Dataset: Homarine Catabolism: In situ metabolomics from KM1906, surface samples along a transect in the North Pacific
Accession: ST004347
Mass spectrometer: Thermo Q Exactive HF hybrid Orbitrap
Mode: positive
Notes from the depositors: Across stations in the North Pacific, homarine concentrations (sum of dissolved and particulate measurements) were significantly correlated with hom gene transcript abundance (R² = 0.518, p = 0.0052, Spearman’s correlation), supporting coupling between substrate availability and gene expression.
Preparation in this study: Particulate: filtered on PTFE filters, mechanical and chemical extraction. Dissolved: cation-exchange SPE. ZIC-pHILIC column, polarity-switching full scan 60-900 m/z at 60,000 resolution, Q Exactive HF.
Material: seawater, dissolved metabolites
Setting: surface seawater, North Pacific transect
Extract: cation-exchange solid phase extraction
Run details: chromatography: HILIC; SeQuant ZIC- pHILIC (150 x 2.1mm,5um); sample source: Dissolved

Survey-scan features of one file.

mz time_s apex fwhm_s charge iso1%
355.369 1277 1.7e4 20 - -
211.062 1277 1.7e4 47 - -
290.884 1277 1.6e4 8 - -
183.939 1277 1.5e4 13 - -
89.035 1278 2.4e4 117 - -
110.060 1279 1.5e4 30 - -
185.941 1280 1.8e4 20 - -
380.859 1280 1.6e4 11 - -
274.994 1281 2.1e4 22 - -
107.967 1281 2.1e4 140 - -
136.062 1281 2.1e4 23 - -
178.123 1281 1.9e4 106 - -
358.878 1281 1.6e4 23 - -
120.024 1282 2.4e4 61 - -
140.143 1282 1.5e4 7 - -
221.017 1283 2.8e4 22 - -
412.889 1283 2.1e4 103 - -
139.112 1284 1.7e4 22 - -
89.060 1284 1.5e4 18 - -
220.925 1286 7.1e4 232 - -
322.867 1286 1.8e4 52 - -
234.116 1286 1.7e4 61 - -
182.165 1286 1.7e4 58 - -
101.079 1286 1.6e4 13 - -
136.950 1287 7.6e4 173 - -
453.881 1287 2.4e4 21 - -
182.027 1287 1.5e4 48 - -
211.097 1289 1.9e4 21 - -
440.876 1289 1.7e4 22 - -
171.102 1290 1.9e4 76 - -
266.915 1290 1.6e4 20 - -
120.973 1291 7.2e4 195 - -
236.898 1291 2.1e4 151 - -
257.968 1291 1.5e4 34 - -
197.017 1293 3.6e4 115 - -
399.028 1293 1.9e4 33 - -
125.096 1293 1.8e4 46 - -
219.983 1293 1.8e4 38 - -
216.160 1293 1.8e4 25 - -
280.163 1293 1.6e4 13 - -
280.911 1293 1.5e4 28 - -
303.903 1293 1.5e4 7 - -
178.903 1295 1.8e4 35 - -
143.011 1296 1.8e4 70 - -
227.254 1297 1.9e4 10 - -
151.112 1297 1.7e4 29 - -
424.864 1297 1.6e4 10 - -
506.852 1297 1.5e4 27 - -
264.890 1297 1.5e4 31 - -
232.114 1298 1.5e4 14 - -
165.068 1299 1.8e4 22 - -
71.050 1299 1.6e4 21 - -
198.001 1300 3.1e4 42 - -
124.097 1300 1.9e4 42 - -
246.923 1300 1.6e4 42 - -
187.945 1300 1.6e4 20 - -
151.097 1300 1.5e4 7 - -
256.984 1300 2.2e4 47 - -
242.914 1300 2.1e4 70 - -
185.117 1300 1.7e4 36 - -
152.128 1301 2.9e4 75 - -
159.065 1301 2.8e4 29 - -
234.134 1302 2.2e4 50 - -
522.824 1302 1.9e4 34 - -
186.149 1302 1.7e4 17 - -
375.903 1302 1.7e4 13 - -
172.097 1302 1.5e4 14 - -
72.045 1303 1.9e4 25 - -
188.128 1303 1.9e4 108 - -
419.893 1303 1.4e4 21 - -
124.041 1304 3.0e4 33 - -
378.863 1304 2.7e4 119 - -
292.908 1304 2.6e4 44 - -
130.958 1304 2.5e4 51 - -
440.876 1304 1.7e4 18 - -
240.918 1305 6.4e4 221 - -
186.912 1305 4.9e4 39 - -
100.040 1305 2.0e4 19 - -
141.051 1308 6.6e4 31 - -
352.876 1308 2.3e4 22 - -
266.915 1308 1.8e4 12 - -
126.053 1308 1.8e4 36 - -
289.248 1308 1.6e4 14 - -
120.972 1309 6.8e4 16 - -
374.904 1309 6.6e4 139 - -
77.039 1309 4.5e4 7 - -
274.944 1309 2.0e4 127 - -
227.254 1309 1.6e4 8 - -
297.960 1310 4.7e4 75 - -
146.926 1310 2.2e4 35 - -
94.046 1310 1.5e4 17 - -
438.842 1311 4.3e4 60 - -
97.051 1311 2.5e4 9 - -
261.143 1311 2.5e4 92 - -
230.140 1311 1.7e4 12 - -
424.864 1311 1.6e4 12 - -
82.014 1311 1.6e4 46 - -
122.060 1311 1.5e4 7 - -
249.185 1311 1.5e4 7 - -
260.151 1312 5.9e4 102 - -
85.051 1312 4.4e4 7 - -
252.046 1312 4.3e4 24 - -
212.936 1312 3.5e4 34 - -
358.919 1312 2.8e4 41 - -
380.859 1312 2.0e4 31 - -
70.041 1312 1.8e4 9 - -
183.102 1312 1.6e4 29 - -
184.170 1312 1.5e4 14 - -
184.920 1313 3.6e4 12 - -
195.975 1313 1.6e4 44 - -
127.062 1313 1.5e4 7 - -
526.884 1314 4.2e4 12 - -
265.177 1314 1.8e4 20 - -
78.956 1314 5.9e4 78 - -
208.939 1314 1.9e4 16 - -
302.881 1314 1.6e4 33 - -
300.885 1315 6.5e4 198 - -
418.894 1315 5.7e4 79 - -
277.098 1315 3.8e4 53 - -
106.972 1315 3.2e4 31 - -
374.857 1315 2.9e4 18 - -
273.960 1315 2.5e4 28 - -
464.883 1315 2.3e4 30 - -
174.113 1315 2.1e4 29 - -
290.884 1315 2.1e4 11 - -
358.879 1315 2.1e4 7 - -
296.927 1315 2.0e4 116 - -
378.875 1315 1.9e4 37 - -
171.102 1315 1.7e4 7 - -
442.902 1315 1.6e4 33 - -
159.149 1315 1.5e4 9 - -
128.071 1315 1.5e4 12 - -
148.112 1315 1.5e4 16 - -
119.040 1316 5.3e4 120 - -
308.886 1316 4.8e4 48 - -
129.957 1316 4.4e4 50 - -
